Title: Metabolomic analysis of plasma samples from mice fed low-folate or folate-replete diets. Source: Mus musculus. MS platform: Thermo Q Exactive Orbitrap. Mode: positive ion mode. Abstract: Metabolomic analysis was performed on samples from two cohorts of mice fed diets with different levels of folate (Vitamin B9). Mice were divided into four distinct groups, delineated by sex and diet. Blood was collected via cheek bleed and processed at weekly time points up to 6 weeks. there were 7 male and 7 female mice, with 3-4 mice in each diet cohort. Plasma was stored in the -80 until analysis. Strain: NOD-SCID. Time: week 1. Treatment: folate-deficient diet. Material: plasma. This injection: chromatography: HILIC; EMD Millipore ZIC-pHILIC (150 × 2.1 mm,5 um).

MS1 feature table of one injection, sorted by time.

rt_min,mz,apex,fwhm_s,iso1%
6.82,731.605,1.1e5,9,-
6.82,384.149,7.9e4,8,-
6.84,305.134,7.3e5,16,16
6.84,354.156,7.2e5,9,-
6.84,353.160,2.3e5,9,-
6.84,285.080,2.0e5,14,-
6.84,224.113,1.6e5,20,-
6.84,290.035,1.5e5,9,-
6.84,180.077,1.2e5,12,-
6.86,768.907,8.9e5,39,-
6.86,121.966,5.1e5,149,-
6.86,198.088,5.0e5,14,-
6.86,291.031,4.9e5,12,-
6.86,359.112,2.9e5,8,-
6.86,754.218,2.6e5,13,53
6.86,140.118,2.3e5,35,-
6.86,405.199,2.1e5,21,-
6.86,93.045,1.7e5,13,-
6.86,217.068,1.5e5,9,-
6.86,261.121,1.2e5,14,-
6.86,746.569,1.1e5,25,-
6.86,730.370,7.6e4,8,-
6.88,286.076,9.4e5,12,-
6.88,114.055,4.2e5,16,-
6.88,241.998,2.6e5,13,-
6.88,212.179,2.1e5,51,-
6.88,828.644,1.4e5,16,-
6.88,656.169,1.2e5,20,-
6.88,161.092,1.2e5,12,-
6.88,193.095,1.2e5,36,-
6.88,227.064,1.2e5,11,-
6.88,421.200,1.1e5,21,-
6.90,769.157,9.2e5,36,-
6.90,201.087,4.5e5,16,-
6.90,280.139,4.5e5,16,-
6.90,614.180,4.4e5,58,41
6.90,84.508,4.1e5,11,-
6.90,878.437,2.6e5,41,-
6.90,878.769,2.0e5,15,-
6.90,87.063,2.0e5,7,-
6.90,302.121,1.8e5,11,-
6.90,243.997,1.6e5,7,-
6.90,798.597,1.3e5,15,-
6.90,87.287,1.3e5,29,-
6.90,744.589,1.2e5,33,-
6.90,658.206,1.2e5,44,-
6.90,199.169,1.1e5,9,-
6.90,619.185,8.5e4,14,-
6.90,173.137,8.2e4,6,-
6.92,140.048,6.7e5,12,-
6.92,194.118,3.7e5,158,-
6.92,159.077,2.6e5,15,-
6.92,729.869,1.9e5,25,-
6.92,367.150,1.1e5,14,-
6.92,234.072,1.0e5,28,-
6.92,824.615,9.3e4,12,-
6.94,188.128,7.7e5,14,-
6.94,828.550,3.2e5,60,-
6.94,240.096,2.7e5,13,-
6.94,139.092,2.6e5,15,-
6.94,236.916,1.6e5,29,-
6.94,835.117,1.4e5,6,-
6.94,92.732,1.2e5,26,-
6.94,89.729,1.1e5,5,-
6.94,190.107,1.1e5,15,-
6.94,766.572,9.4e4,24,-
6.94,123.092,8.9e4,13,-
6.96,218.114,2.8e5,18,-
6.96,769.909,1.7e5,8,-
6.96,179.045,1.4e5,7,-
6.96,797.586,1.4e5,39,-
6.96,149.060,1.1e5,12,-
6.98,245.077,4.1e5,14,-
6.98,769.658,3.8e5,20,-
6.98,400.244,2.8e5,85,-
6.98,74.096,1.3e5,21,-
6.98,827.263,1.2e5,18,-
7.00,187.058,8.2e5,12,-
7.00,209.056,3.2e5,15,-
7.00,188.103,2.8e5,17,-
7.00,182.102,2.1e5,11,-
7.00,774.653,1.6e5,13,-
7.00,834.315,1.5e5,8,-
7.00,136.062,1.3e5,9,-
7.00,615.529,1.1e5,9,-
7.00,434.334,1.1e5,14,-
7.00,189.149,9.7e4,14,-
7.02,72.081,9.2e5,5,-
7.02,74.024,4.1e5,13,-
7.02,729.368,2.4e5,29,-
7.02,212.175,2.2e5,13,-
7.02,378.085,1.3e5,9,-
7.02,198.113,1.2e5,16,-
7.02,439.211,8.3e4,15,-
7.04,111.055,3.4e5,20,-
7.04,156.138,8.3e4,7,-
7.06,217.155,7.8e5,14,-
7.06,212.106,4.4e5,39,-
7.06,761.991,2.1e5,11,-
7.06,341.174,1.6e5,8,-
7.06,759.014,1.5e5,7,-
7.08,212.087,5.5e5,21,-
7.08,166.072,4.6e5,12,-
7.08,615.328,1.8e5,32,-
7.08,90.177,1.6e5,12,-
7.08,252.049,1.4e5,24,-
7.08,272.150,9.5e4,9,-
7.10,745.255,1.0e5,8,-
7.12,84.081,5.8e5,13,-
7.12,871.275,5.8e5,27,-
7.12,870.273,3.6e5,20,-
7.12,296.132,2.1e5,14,-
7.12,87.063,2.0e5,8,-
7.12,212.113,1.6e5,14,-
7.12,820.582,1.4e5,8,-
7.12,740.389,1.0e5,14,-
7.12,87.623,8.0e4,13,-
7.14,871.133,9.1e5,35,-
7.14,212.109,1.7e5,19,-
7.14,273.048,1.7e5,11,-
7.14,835.218,1.5e5,13,-
7.14,235.092,1.4e5,9,-
7.14,189.123,1.4e5,12,-
7.14,87.287,1.2e5,22,-
7.14,761.865,1.1e5,9,-
7.14,768.552,1.0e5,11,-
7.14,103.050,9.3e4,7,-
7.14,172.153,9.2e4,7,-
7.16,257.074,4.7e5,12,-
7.16,118.082,4.6e5,7,-
7.16,262.091,4.6e5,13,-
7.16,867.107,2.4e5,9,-
7.16,178.107,2.2e5,13,-
7.16,84.620,1.7e5,6,-
7.16,781.406,1.5e5,25,-
7.16,758.832,1.3e5,12,-
7.16,317.111,1.2e5,8,-
7.17,768.656,6.3e5,12,-
7.17,854.982,4.7e5,7,-
7.17,500.296,4.0e5,15,21
7.17,84.508,3.9e5,9,-
7.17,854.841,3.8e5,15,-
7.17,911.435,3.2e5,31,-
7.17,283.126,2.6e5,14,-
7.17,118.092,2.4e5,14,-
7.17,87.175,2.4e5,13,-
7.17,80.049,1.8e5,28,-
7.17,769.908,1.6e5,6,-
7.17,352.171,1.5e5,9,-
7.17,739.268,1.5e5,14,-
7.17,867.774,1.1e5,6,-
7.19,927.684,9.5e5,19,-
7.19,769.408,6.2e5,34,-
7.19,911.184,5.7e5,31,-
7.19,90.066,3.9e5,22,-
7.19,262.148,3.3e5,19,-
7.19,171.090,2.3e5,21,-
7.19,87.063,2.0e5,19,-
7.19,356.218,1.9e5,15,-
7.19,867.440,1.8e5,12,-
7.19,207.019,1.5e5,12,-
7.19,447.347,1.5e5,25,-
7.19,89.729,1.3e5,15,-
7.19,217.107,1.2e5,12,-
7.19,396.168,1.2e5,25,-
7.19,97.014,9.2e4,15,-
7.21,927.573,1.0e6,28,-
7.21,854.696,3.3e5,9,-
7.21,96.081,2.8e5,12,-
7.21,927.906,2.7e5,26,-
7.21,176.128,2.7e5,14,-
7.21,657.202,2.6e5,64,-
7.21,221.034,2.2e5,11,-
7.21,781.503,2.0e5,13,-
7.21,762.115,1.8e5,11,-
7.21,212.081,1.6e5,7,-
7.21,170.085,1.5e5,9,-
7.21,190.050,1.4e5,40,-
7.21,92.733,1.4e5,21,-
7.21,702.561,1.2e5,6,-
7.21,234.083,9.3e4,12,-
7.21,524.216,8.1e4,8,-
7.23,227.139,4.4e5,15,-
7.23,119.083,4.1e5,12,-
7.23,123.097,3.9e5,13,-
7.23,84.508,3.9e5,7,-
7.23,855.269,2.3e5,9,-
7.23,911.685,2.1e5,18,-
7.23,926.795,1.8e5,9,-
7.23,109.076,1.5e5,25,-
7.23,81.045,1.1e5,14,-
7.23,219.175,9.4e4,8,-
7.25,834.917,6.5e5,19,-
7.25,159.113,4.2e5,14,-
7.25,118.121,3.9e5,13,-
7.25,162.050,3.4e5,15,-
7.25,144.102,2.4e5,41,-
7.25,72.097,1.6e5,13,-
7.25,273.041,1.4e5,8,-
7.25,744.553,1.3e5,13,-
